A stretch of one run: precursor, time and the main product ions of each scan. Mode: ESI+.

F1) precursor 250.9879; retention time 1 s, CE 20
mass | 196.9656 | 223.9769 | 241.9880 | 250.9887
Relative | 53 | 78 | 100 | 62

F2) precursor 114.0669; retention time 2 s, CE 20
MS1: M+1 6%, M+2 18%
mass | 70.0659 | 114.0672
Relative | 86 | 100

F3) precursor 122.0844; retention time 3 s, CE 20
mass | 122.0971
Relative | 100

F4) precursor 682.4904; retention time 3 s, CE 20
mass | 607.3884 | 608.3962 | 663.4565 | 664.4576 | 665.4641
Relative | 28 | 12 | 100 | 62 | 18

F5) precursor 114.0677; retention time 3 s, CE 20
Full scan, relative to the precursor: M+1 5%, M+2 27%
mass | 70.0650 | 114.0672
Relative | 100 | 98

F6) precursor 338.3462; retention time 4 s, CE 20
mass | 90.0552
Relative | 100

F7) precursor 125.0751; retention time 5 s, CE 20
mass | 125.0727
Relative | 100

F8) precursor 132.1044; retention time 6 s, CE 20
mass | 86.0967 | 89.0711
Relative | 100 | 21

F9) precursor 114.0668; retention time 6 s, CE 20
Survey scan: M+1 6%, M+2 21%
mass | 70.0653 | 114.0667
Relative | 83 | 100

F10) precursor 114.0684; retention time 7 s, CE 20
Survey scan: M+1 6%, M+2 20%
mass | 70.0650 | 114.0663
Relative | 100 | 86

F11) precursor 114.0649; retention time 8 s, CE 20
mass | 70.0648 | 114.0665
Relative | 96 | 100

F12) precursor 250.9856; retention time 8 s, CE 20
mass | 196.9666 | 223.9779 | 241.9871
Relative | 49 | 100 | 49

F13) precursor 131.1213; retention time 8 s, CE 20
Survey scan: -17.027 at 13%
mass | 86.0965
Relative | 100

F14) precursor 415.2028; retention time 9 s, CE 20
mass | 119.0865
Relative | 100

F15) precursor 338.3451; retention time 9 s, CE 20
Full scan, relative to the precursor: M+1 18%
mass | 90.0555 | 338.3439
Relative | 69 | 100

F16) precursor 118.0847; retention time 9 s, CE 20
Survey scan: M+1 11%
mass | 72.0806
Relative | 100

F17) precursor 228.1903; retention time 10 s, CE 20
mass | 81.0697 | 95.0862
Relative | 41 | 100

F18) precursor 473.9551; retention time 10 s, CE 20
mass | 473.9626
Relative | 100

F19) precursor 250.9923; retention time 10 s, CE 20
mass | 196.9662 | 223.9769 | 241.9881
Relative | 61 | 100 | 79

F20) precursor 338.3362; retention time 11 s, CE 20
mass | 90.0552
Relative | 100

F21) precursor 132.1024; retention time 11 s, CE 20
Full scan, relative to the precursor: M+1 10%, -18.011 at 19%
mass | 86.0966
Relative | 100

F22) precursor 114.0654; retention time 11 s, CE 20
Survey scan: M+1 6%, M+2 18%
mass | 70.0648 | 114.0664
Relative | 100 | 65

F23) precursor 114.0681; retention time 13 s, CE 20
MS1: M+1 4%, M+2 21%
mass | 70.0659 | 114.0672
Relative | 95 | 100

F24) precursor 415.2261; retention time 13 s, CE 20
mass | 119.0863
Relative | 100

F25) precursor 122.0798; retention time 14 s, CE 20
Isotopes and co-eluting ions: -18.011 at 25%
mass | 122.0974
Relative | 100

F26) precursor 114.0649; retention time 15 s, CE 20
mass | 70.0656 | 114.0669
Relative | 100 | 52

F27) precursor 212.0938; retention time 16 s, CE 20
mass | 212.0952
Relative | 100

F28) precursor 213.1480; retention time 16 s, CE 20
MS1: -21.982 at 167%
mass | 212.0953
Relative | 100

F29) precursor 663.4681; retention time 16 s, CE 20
mass | 663.4485
Relative | 100

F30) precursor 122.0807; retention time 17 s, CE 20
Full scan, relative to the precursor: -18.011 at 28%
mass | 122.0968
Relative | 100

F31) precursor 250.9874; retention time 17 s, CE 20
mass | 196.9665 | 223.9762 | 241.9874 | 250.9864
Relative | 72 | 100 | 73 | 40

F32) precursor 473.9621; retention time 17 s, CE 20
mass | 473.9591
Relative | 100

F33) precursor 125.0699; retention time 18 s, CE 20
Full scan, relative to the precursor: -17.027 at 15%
mass | 125.0722
Relative | 100

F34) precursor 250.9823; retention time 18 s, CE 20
mass | 196.9649 | 223.9767 | 241.9876
Relative | 46 | 100 | 87

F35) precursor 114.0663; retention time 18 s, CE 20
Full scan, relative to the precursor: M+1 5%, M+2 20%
mass | 70.0649 | 114.0673
Relative | 100 | 90

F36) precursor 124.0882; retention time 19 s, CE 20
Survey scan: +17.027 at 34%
mass | 84.0441 | 122.0974
Relative | 48 | 100

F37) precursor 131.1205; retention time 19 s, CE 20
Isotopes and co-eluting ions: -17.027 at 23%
mass | 86.0965 | 89.0706 | 131.1190
Relative | 100 | 23 | 17

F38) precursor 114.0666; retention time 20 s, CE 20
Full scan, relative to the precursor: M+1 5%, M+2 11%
mass | 70.0650 | 114.0673
Relative | 82 | 100

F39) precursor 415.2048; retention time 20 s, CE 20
mass | 119.0861
Relative | 100

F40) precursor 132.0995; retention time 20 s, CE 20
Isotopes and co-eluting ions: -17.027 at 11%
mass | 86.0966 | 89.0707
Relative | 100 | 20

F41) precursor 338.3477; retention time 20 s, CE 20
mass | 338.3391
Relative | 100

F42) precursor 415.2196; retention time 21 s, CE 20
mass | 119.0864
Relative | 100

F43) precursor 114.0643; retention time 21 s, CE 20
mass | 70.0654 | 114.0667
Relative | 86 | 100

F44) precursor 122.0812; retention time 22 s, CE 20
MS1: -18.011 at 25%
mass | 122.0975
Relative | 100

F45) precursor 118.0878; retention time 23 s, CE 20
mass | 70.0649 | 72.0809
Relative | 15 | 100

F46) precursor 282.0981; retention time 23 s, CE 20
mass | 73.0282 | 282.0995
Relative | 100 | 93

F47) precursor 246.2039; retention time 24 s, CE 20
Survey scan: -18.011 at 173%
mass | 246.2062
Relative | 100

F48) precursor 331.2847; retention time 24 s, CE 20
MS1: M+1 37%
mass | 91.0543
Relative | 100

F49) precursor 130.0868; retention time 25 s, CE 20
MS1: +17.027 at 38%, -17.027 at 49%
mass | 86.0961 | 89.0709
Relative | 100 | 22

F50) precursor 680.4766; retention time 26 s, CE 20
mass | 607.3956 | 663.4566 | 664.4599 | 665.4585
Relative | 19 | 100 | 52 | 18

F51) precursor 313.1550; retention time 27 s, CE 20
mass | 91.0546 | 149.0245
Relative | 100 | 32

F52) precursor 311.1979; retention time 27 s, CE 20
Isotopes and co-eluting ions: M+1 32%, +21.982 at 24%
mass | 91.0546 | 149.0242 | 311.2009
Relative | 100 | 33 | 60

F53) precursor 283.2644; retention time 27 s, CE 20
mass | 73.0281
Relative | 100

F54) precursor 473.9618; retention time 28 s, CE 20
mass | 473.9585
Relative | 100

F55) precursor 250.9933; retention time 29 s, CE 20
mass | 196.9662 | 223.9773 | 241.9874
Relative | 82 | 94 | 100

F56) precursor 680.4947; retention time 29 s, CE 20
mass | 607.3961 | 608.3962 | 663.4551 | 664.4567 | 665.4615
Relative | 15 | 9 | 100 | 47 | 12

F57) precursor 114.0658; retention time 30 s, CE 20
mass | 70.0653 | 114.0669
Relative | 91 | 100

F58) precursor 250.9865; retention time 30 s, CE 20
mass | 196.9666 | 223.9773 | 241.9868 | 250.9873
Relative | 64 | 100 | 59 | 53

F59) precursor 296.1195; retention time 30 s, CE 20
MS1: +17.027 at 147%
mass | 87.0429
Relative | 100

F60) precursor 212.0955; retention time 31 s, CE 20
mass | 212.0953
Relative | 100

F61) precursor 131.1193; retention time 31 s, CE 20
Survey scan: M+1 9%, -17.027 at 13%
mass | 86.0965 | 89.0709
Relative | 100 | 18

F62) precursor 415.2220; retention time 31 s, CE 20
mass | 119.0865
Relative | 100

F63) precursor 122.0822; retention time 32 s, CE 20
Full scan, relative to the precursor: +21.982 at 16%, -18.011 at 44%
mass | 122.0985
Relative | 100

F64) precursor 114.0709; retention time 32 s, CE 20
mass | 70.0650 | 114.0672
Relative | 100 | 56

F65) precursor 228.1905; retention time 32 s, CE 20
mass | 81.0704 | 95.0856 | 109.1014
Relative | 97 | 100 | 64

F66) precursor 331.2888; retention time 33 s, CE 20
mass | 91.0545 | 149.0246
Relative | 100 | 31

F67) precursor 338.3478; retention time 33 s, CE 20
mass | 90.0545
Relative | 100

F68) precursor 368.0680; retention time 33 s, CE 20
mass | 118.0873
Relative | 100

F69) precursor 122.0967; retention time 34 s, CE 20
mass | 122.0973
Relative | 100

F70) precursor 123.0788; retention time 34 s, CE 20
mass | 84.0437
Relative | 100

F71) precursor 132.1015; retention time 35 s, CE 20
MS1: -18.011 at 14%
mass | 86.0964
Relative | 100

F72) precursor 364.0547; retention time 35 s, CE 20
mass | 114.0661
Relative | 100

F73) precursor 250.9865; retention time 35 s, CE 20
mass | 196.9667 | 223.9781 | 241.9880 | 250.9866
Relative | 58 | 100 | 84 | 63

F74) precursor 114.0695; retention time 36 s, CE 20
mass | 70.0646 | 114.0678
Relative | 100 | 71

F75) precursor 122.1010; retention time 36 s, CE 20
mass | 122.0971
Relative | 100

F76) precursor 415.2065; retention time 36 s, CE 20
mass | 119.0857
Relative | 100

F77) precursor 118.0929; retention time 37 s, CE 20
mass | 72.0808
Relative | 100

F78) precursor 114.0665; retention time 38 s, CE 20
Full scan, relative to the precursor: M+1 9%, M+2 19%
mass | 70.0653 | 114.0675
Relative | 100 | 69

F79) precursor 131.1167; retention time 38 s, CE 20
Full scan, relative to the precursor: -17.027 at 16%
mass | 86.0959 | 89.0703
Relative | 100 | 31

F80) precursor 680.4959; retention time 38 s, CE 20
mass | 607.3939 | 608.4014 | 663.4531 | 664.4590 | 665.4655
Relative | 21 | 10 | 100 | 61 | 10

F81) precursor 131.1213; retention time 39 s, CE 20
mass | 86.0966 | 89.0710
Relative | 100 | 25

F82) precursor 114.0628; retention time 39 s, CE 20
mass | 70.0655
Relative | 100

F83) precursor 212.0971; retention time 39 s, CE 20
mass | 212.0961
Relative | 100

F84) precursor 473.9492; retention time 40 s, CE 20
mass | 473.9604
Relative | 100

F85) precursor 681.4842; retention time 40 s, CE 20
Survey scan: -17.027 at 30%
mass | 607.3922 | 663.4541 | 664.4581 | 665.4659
Relative | 21 | 100 | 49 | 15

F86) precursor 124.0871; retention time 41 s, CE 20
mass | 84.0442 | 122.0973
Relative | 71 | 100

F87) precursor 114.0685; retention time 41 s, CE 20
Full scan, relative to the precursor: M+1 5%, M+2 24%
mass | 70.0646 | 114.0670
Relative | 95 | 100

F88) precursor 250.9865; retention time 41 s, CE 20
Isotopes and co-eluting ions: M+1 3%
mass | 196.9670 | 223.9766 | 241.9879 | 250.9857
Relative | 84 | 99 | 100 | 40

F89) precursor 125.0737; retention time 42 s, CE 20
mass | 84.0442 | 125.0724
Relative | 93 | 100

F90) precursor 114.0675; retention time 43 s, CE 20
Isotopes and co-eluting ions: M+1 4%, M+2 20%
mass | 70.0650 | 114.0666
Relative | 100 | 87

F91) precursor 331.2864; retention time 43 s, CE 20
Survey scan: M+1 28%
mass | 91.0542 | 149.0235
Relative | 100 | 38

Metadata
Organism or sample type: Homo sapiens
Instrument: Bruker Impact II QqTOF
Run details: method: HILIC; SeQuant ZIC-pHILIC Column; Bruker Impact II QqTOF; material: serum; clinical group: decompensated NAFLD-related cirrhosis; chromatography: HILIC; SeQuant ZIC-pHILIC Column
Study: Cirrhosis-related metabolomics study
